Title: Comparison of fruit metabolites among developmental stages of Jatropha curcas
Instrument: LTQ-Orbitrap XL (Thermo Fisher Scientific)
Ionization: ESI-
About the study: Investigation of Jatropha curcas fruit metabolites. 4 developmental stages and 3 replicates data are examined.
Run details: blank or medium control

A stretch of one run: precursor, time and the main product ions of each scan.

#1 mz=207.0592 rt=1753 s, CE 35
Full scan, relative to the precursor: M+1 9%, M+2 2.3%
MZ;Abund
74.029;448
83.992;22
134.072;23
161.106;391
163.079;35
173.032;1000
189.153;131

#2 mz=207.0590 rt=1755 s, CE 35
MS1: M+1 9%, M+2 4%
MZ;Abund
73.988;438
84.035;38
134.109;31
161.106;421
163.036;55
173.063;1000
189.115;149

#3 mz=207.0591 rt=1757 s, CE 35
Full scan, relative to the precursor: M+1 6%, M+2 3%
MZ;Abund
73.976;456
134.132;30
161.105;275
163.126;53
164.202;30
173.108;1000
189.157;77

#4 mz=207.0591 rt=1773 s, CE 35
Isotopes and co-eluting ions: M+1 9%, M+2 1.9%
MZ;Abund
74.044;456
84.028;25
134.048;23
161.048;427
163.135;42
173.120;1000
189.050;91

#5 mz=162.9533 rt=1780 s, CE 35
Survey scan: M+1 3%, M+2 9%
MZ;Abund
88.951;28
93.049;22
125.075;959
127.030;1000
142.886;43

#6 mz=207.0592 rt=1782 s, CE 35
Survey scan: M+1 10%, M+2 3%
MZ;Abund
74.023;341
84.000;34
161.061;261
162.975;48
173.042;1000
180.069;22
189.023;77

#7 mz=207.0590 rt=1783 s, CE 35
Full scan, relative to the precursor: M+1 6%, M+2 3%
MZ;Abund
74.056;447
134.065;28
161.100;414
163.033;71
173.161;1000
189.200;103

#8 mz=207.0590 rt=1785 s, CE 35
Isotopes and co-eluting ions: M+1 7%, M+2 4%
MZ;Abund
74.030;417
84.064;22
161.106;266
163.042;43
164.113;23
173.032;1000
189.130;111

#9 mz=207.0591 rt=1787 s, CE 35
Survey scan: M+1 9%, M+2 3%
MZ;Abund
71.988;22
74.009;408
134.125;26
161.061;281
163.014;29
173.101;1000
189.115;62

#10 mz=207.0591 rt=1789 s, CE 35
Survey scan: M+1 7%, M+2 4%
MZ;Abund
71.973;24
74.072;394
134.134;32
161.052;316
162.994;46
173.086;1000
189.101;111

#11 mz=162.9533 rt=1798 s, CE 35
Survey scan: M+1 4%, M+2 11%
MZ;Abund
77.090;41
84.904;47
119.083;177
119.976;28
124.990;1000
127.049;757
135.094;39
145.093;38

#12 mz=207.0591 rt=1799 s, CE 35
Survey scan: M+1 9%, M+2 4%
MZ;Abund
73.943;397
134.059;36
161.065;337
163.117;44
163.939;24
173.131;1000
189.078;80

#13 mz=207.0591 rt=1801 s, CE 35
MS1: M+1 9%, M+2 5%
MZ;Abund
74.000;327
134.096;42
161.041;318
163.039;40
173.153;1000
189.048;77

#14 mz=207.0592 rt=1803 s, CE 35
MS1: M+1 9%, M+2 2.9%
MZ;Abund
74.042;409
161.109;317
162.956;22
173.084;1000
189.042;94

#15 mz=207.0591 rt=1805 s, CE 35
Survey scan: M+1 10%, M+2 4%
MZ;Abund
74.069;351
83.964;28
134.106;56
160.980;241
163.046;24
173.116;1000
189.119;127

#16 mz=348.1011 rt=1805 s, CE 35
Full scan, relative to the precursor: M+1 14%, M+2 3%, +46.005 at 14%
MZ;Abund
207.083;1000
304.044;871

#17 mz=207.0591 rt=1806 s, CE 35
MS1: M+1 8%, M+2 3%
MZ;Abund
73.993;334
161.102;237
163.120;29
173.053;1000
189.136;79

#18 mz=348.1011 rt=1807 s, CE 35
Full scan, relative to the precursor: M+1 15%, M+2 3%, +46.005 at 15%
MZ;Abund
207.062;1000
304.062;834

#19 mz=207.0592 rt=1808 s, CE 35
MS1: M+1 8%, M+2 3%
MZ;Abund
71.932;27
74.058;393
84.066;21
134.153;29
161.020;273
163.029;52
173.048;1000
189.146;81

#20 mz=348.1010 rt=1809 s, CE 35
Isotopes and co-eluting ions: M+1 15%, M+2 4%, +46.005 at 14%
MZ;Abund
207.138;1000
304.092;820

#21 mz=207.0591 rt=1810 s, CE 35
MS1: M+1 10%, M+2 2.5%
MZ;Abund
74.078;458
133.997;21
160.991;325
163.098;53
173.149;1000
189.077;120

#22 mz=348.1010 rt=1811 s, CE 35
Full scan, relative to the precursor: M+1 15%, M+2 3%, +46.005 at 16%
MZ;Abund
207.093;1000
304.102;908

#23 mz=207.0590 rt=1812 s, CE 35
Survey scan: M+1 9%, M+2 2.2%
MZ;Abund
73.988;317
150.140;21
161.028;244
162.969;29
173.054;1000
189.060;89

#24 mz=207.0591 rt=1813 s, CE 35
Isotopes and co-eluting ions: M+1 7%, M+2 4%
MZ;Abund
73.973;354
133.998;36
160.988;363
163.038;68
173.088;1000
189.088;71

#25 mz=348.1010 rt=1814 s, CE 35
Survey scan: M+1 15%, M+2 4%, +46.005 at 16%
MZ;Abund
207.137;1000
304.067;850

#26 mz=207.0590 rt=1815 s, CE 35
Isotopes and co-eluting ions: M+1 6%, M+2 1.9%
MZ;Abund
74.091;427
134.134;49
161.036;305
162.926;25
173.060;1000
189.084;74

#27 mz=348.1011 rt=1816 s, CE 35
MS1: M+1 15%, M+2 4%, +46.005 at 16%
MZ;Abund
207.067;1000
304.106;860

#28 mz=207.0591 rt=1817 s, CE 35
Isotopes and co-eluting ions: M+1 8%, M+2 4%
MZ;Abund
72.073;26
74.016;371
83.954;23
134.032;42
161.034;298
163.075;32
173.131;1000
189.099;121

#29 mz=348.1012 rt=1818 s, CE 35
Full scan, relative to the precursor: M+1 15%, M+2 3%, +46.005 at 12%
MZ;Abund
207.031;1000
304.009;853

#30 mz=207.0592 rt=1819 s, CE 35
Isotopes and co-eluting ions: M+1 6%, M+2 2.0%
MZ;Abund
74.084;350
84.020;34
161.045;377
163.053;61
173.039;1000
189.035;82

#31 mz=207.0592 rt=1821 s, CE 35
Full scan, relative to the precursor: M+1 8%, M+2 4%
MZ;Abund
74.004;426
84.046;23
161.094;258
163.015;33
173.093;1000
189.102;80

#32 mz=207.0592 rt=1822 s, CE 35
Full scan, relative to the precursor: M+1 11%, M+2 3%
MZ;Abund
73.985;312
84.023;21
161.171;319
162.958;23
173.060;1000
189.128;111

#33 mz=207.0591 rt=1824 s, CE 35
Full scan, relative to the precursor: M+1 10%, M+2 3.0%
MZ;Abund
74.090;379
134.151;22
161.071;300
163.011;29
173.140;1000
189.050;83

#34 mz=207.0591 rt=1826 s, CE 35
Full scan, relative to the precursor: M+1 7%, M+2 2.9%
MZ;Abund
71.987;23
73.994;395
84.053;21
134.117;21
161.029;280
163.035;63
163.984;21
173.130;1000
189.138;78

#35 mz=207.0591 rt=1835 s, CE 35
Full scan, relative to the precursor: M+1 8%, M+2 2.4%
MZ;Abund
74.085;444
84.023;30
134.092;41
161.058;391
163.037;49
173.087;1000
189.065;116

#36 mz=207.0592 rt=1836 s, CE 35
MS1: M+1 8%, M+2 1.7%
MZ;Abund
74.047;288
84.001;34
134.017;22
161.083;382
163.062;34
173.041;1000
189.095;94

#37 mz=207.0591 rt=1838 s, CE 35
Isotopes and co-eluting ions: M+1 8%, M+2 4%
MZ;Abund
72.086;28
74.036;334
134.162;50
161.050;439
163.149;36
164.068;21
173.069;1000
188.974;100

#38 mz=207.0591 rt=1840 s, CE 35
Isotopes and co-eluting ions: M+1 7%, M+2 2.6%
MZ;Abund
74.090;456
83.965;44
134.148;22
161.082;425
163.081;36
164.025;37
173.157;1000
189.071;106

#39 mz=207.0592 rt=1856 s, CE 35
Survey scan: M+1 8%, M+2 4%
MZ;Abund
72.054;28
73.959;450
134.121;24
161.117;356
163.086;27
173.115;1000
189.144;79

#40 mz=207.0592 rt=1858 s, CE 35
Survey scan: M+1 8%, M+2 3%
MZ;Abund
71.882;24
73.972;338
161.059;238
173.085;1000
189.112;90

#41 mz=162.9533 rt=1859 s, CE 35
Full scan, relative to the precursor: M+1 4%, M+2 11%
MZ;Abund
70.996;54
106.053;141
119.019;168
120.885;37
125.056;753
126.990;1000
134.990;42

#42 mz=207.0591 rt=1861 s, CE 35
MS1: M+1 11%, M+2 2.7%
MZ;Abund
74.075;447
84.089;21
161.011;337
163.052;54
173.075;1000
189.137;73

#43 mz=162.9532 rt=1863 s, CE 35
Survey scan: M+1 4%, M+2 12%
MZ;Abund
119.042;162
125.058;696
126.987;1000
128.127;29
132.130;26
145.128;35

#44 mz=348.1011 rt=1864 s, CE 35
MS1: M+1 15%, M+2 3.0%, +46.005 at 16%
MZ;Abund
207.132;1000
304.038;856

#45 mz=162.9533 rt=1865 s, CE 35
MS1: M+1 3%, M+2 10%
MZ;Abund
116.975;39
119.074;298
125.089;964
126.999;1000

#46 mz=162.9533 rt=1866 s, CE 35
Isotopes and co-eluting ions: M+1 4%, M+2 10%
MZ;Abund
106.092;75
118.985;213
124.969;1000
127.019;974
142.972;34

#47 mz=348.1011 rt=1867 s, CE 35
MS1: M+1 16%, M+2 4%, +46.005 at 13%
MZ;Abund
207.064;1000
304.059;872

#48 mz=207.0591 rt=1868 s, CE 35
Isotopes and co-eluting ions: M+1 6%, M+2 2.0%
MZ;Abund
74.081;318
84.010;34
161.051;271
163.113;41
173.108;1000
189.090;64

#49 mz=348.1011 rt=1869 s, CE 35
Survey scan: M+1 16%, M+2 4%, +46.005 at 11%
MZ;Abund
207.058;1000
304.016;788

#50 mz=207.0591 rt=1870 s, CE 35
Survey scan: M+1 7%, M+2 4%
MZ;Abund
74.030;288
134.131;29
161.156;286
162.930;38
163.981;22
173.116;1000
189.028;130

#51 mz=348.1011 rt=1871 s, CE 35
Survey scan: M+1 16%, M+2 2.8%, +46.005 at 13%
MZ;Abund
207.047;1000
304.045;825

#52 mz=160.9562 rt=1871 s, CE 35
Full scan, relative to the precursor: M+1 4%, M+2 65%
MZ;Abund
71.103;31
73.084;41
82.943;26
85.042;109
88.979;61
97.079;127
124.987;1000
131.148;174
141.146;27
143.082;81

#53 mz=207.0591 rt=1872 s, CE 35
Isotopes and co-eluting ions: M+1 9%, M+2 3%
MZ;Abund
74.090;356
134.101;23
161.143;265
162.944;69
173.048;1000
189.142;85

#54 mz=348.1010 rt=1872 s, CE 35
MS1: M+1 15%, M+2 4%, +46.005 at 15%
MZ;Abund
207.045;1000
304.062;823

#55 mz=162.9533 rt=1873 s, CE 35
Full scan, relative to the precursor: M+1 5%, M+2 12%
MZ;Abund
119.009;221
125.049;714
126.989;1000
135.047;38
145.016;115

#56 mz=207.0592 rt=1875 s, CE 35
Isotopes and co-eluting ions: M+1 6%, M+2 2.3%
MZ;Abund
74.053;358
84.075;30
161.105;404
163.050;40
173.063;1000
189.145;67

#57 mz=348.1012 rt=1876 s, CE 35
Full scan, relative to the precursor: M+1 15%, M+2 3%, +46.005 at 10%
MZ;Abund
207.078;1000
304.054;820

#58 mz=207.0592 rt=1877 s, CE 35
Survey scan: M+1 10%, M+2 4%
MZ;Abund
73.994;410
134.074;59
161.018;528
163.065;63
172.993;1000
189.106;71

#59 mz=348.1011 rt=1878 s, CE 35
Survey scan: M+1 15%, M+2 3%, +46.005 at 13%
MZ;Abund
207.041;1000
304.064;832

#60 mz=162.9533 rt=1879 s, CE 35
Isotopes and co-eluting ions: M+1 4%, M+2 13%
MZ;Abund
99.083;29
113.058;24
119.047;156
124.960;1000
127.058;730
